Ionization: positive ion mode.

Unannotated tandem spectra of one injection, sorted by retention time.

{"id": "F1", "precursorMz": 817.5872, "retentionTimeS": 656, "mzs": [584.872, 499.973, 498.943, 486.905, 431.922, 430.912, 408.916, 398.849, 390.883, 382.926, 362.923, 362.917, 361.026, 356.900, 324.985, 308.900, 294.950, 288.926, 283.888, 251.839, 226.998, 226.952, 225.054, 216.925, 204.953, 198.088, 197.103, 197.083], "intensities": [10, 6, 6, 9, 8, 12, 6, 7, 10, 9, 14, 9, 9, 6, 8, 8, 6, 11, 6, 17, 9, 100, 7, 9, 7, 9, 19, 23]}

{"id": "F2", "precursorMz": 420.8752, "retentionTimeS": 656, "mzs": [419.327, 414.246, 393.910, 378.237, 360.934, 355.012, 350.893, 324.960, 322.956, 307.847, 307.221, 305.957, 295.966, 278.980, 275.031, 268.897, 242.971, 238.988, 232.904, 226.989, 226.953, 225.927, 224.170, 220.927, 218.199, 216.925, 198.957, 194.969], "intensities": [24, 23, 25, 23, 30, 52, 36, 26, 52, 22, 23, 36, 26, 28, 23, 25, 24, 25, 40, 28, 82, 23, 25, 25, 38, 100, 25, 27]}

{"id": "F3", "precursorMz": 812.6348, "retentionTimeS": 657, "mzs": [796.629, 795.631, 535.386, 498.903, 381.240, 362.934, 355.226, 333.211, 331.197, 263.132, 263.126, 263.121, 251.127, 245.230, 242.924, 237.114, 231.130, 226.953, 223.092, 216.925, 205.195, 203.179, 203.175, 200.953, 199.152, 198.956, 198.083, 197.082], "intensities": [13, 8, 4, 4, 4, 4, 4, 3, 4, 3, 4, 3, 6, 5, 4, 4, 4, 38, 5, 5, 6, 4, 3, 5, 4, 4, 11, 100]}

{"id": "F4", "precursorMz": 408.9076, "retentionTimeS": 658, "mzs": [407.327, 378.196, 377.907, 359.055, 353.269, 339.300, 337.804, 336.862, 327.865, 322.961, 314.924, 309.003, 283.001, 272.943, 258.866, 250.187, 236.960, 229.074, 227.150, 227.001, 226.949, 225.053, 216.921, 204.960, 204.950, 198.957, 198.027, 195.123], "intensities": [25, 15, 18, 15, 21, 15, 15, 16, 15, 17, 17, 17, 15, 73, 15, 26, 15, 15, 15, 18, 38, 18, 28, 17, 24, 28, 15, 100]}

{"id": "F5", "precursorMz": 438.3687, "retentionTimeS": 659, "mzs": [421.329, 412.963, 410.959, 395.836, 389.922, 384.830, 381.953, 379.043, 372.906, 370.979, 346.178, 333.813, 325.024, 323.096, 304.914, 301.215, 300.906, 300.891, 240.152, 239.180, 239.150, 236.910, 234.889, 232.917, 212.031, 208.882, 203.074, 198.139], "intensities": [7, 7, 8, 7, 6, 7, 8, 12, 7, 12, 7, 7, 12, 8, 8, 15, 11, 10, 8, 12, 100, 7, 8, 9, 6, 7, 7, 7]}

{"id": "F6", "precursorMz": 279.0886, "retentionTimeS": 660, "mzs": [279.092, 265.030, 261.216, 249.074, 249.016, 248.901, 240.043, 238.050, 234.891, 233.067, 223.096, 222.014, 220.179, 219.179, 219.081, 219.056, 218.029, 212.033, 205.000, 203.087, 203.071, 203.004, 202.047, 201.817, 201.049, 196.926, 195.997, 194.993], "intensities": [100, 1, 1, 2, 1, 1, 2, 4, 2, 2, 1, 1, 2, 1, 1, 8, 2, 2, 1, 2, 2, 3, 2, 1, 21, 1, 1, 1]}

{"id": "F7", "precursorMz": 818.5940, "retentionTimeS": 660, "mzs": [736.917, 726.870, 649.727, 575.510, 565.980, 479.248, 466.828, 459.021, 431.919, 430.923, 424.900, 411.190, 372.842, 362.927, 334.932, 322.950, 308.932, 302.914, 301.214, 294.949, 272.943, 228.950, 226.999, 226.977, 226.951, 221.116, 218.910, 204.943], "intensities": [16, 13, 13, 11, 13, 12, 12, 14, 11, 11, 12, 11, 18, 21, 15, 16, 13, 11, 12, 16, 17, 10, 15, 17, 100, 17, 12, 10]}

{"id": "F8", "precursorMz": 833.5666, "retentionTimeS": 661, "mzs": [720.822, 705.043, 702.861, 701.957, 600.836, 557.526, 550.547, 533.915, 472.879, 472.790, 455.983, 430.924, 420.883, 368.876, 362.925, 361.029, 350.878, 336.928, 326.960, 312.922, 288.930, 283.927, 253.946, 227.949, 226.952, 218.923, 200.953, 198.961], "intensities": [8, 8, 9, 8, 8, 7, 7, 7, 10, 8, 7, 20, 10, 8, 26, 10, 7, 8, 8, 7, 14, 8, 10, 7, 100, 9, 15, 14]}

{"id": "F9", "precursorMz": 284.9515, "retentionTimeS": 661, "mzs": [283.202, 283.128, 269.249, 268.099, 265.060, 263.194, 252.123, 251.198, 251.178, 244.108, 242.103, 242.068, 241.102, 239.145, 223.108, 222.053, 221.173, 220.204, 215.186, 212.140, 211.069, 208.137, 205.195, 202.185, 200.911, 199.953, 196.144], "intensities": [41, 47, 46, 39, 39, 22, 42, 58, 100, 51, 37, 54, 46, 51, 41, 39, 42, 27, 47, 54, 27, 36, 46, 41, 46, 31, 46]}

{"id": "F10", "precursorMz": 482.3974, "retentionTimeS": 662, "mzs": [470.942, 465.380, 462.723, 396.930, 387.982, 383.939, 382.839, 367.059, 348.008, 345.025, 339.890, 333.323, 298.997, 294.792, 290.983, 285.029, 284.199, 283.198, 283.178, 283.148, 265.045, 254.908, 252.889, 232.910, 228.930, 226.952, 225.051, 209.892], "intensities": [12, 13, 10, 12, 15, 9, 9, 14, 12, 11, 10, 11, 13, 13, 11, 10, 11, 27, 58, 10, 10, 17, 10, 11, 9, 100, 9, 10]}

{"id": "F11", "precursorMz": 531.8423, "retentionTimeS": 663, "mzs": [489.805, 485.852, 471.800, 453.811, 435.354, 426.802, 408.916, 396.932, 381.795, 352.826, 336.808, 330.811, 329.223, 325.809, 319.824, 318.797, 304.960, 295.816, 285.817, 281.807, 227.202, 226.952, 226.063, 225.054, 216.918, 208.886, 200.953, 198.955], "intensities": [66, 21, 48, 26, 23, 46, 22, 22, 50, 20, 38, 28, 27, 24, 20, 24, 21, 22, 35, 21, 28, 100, 28, 25, 23, 31, 21, 21]}

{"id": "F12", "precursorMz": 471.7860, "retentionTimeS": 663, "mzs": [469.328, 468.400, 428.800, 415.268, 413.276, 336.929, 334.921, 333.950, 294.915, 292.861, 288.919, 283.178, 268.946, 268.930, 265.047, 259.256, 238.062, 226.973, 226.952, 221.139, 220.173, 218.871, 209.892, 208.891, 203.855, 201.204, 200.952, 200.941], "intensities": [42, 8, 8, 9, 13, 21, 8, 9, 25, 9, 18, 19, 18, 11, 11, 9, 8, 8, 41, 8, 8, 13, 7, 8, 8, 8, 100, 18]}
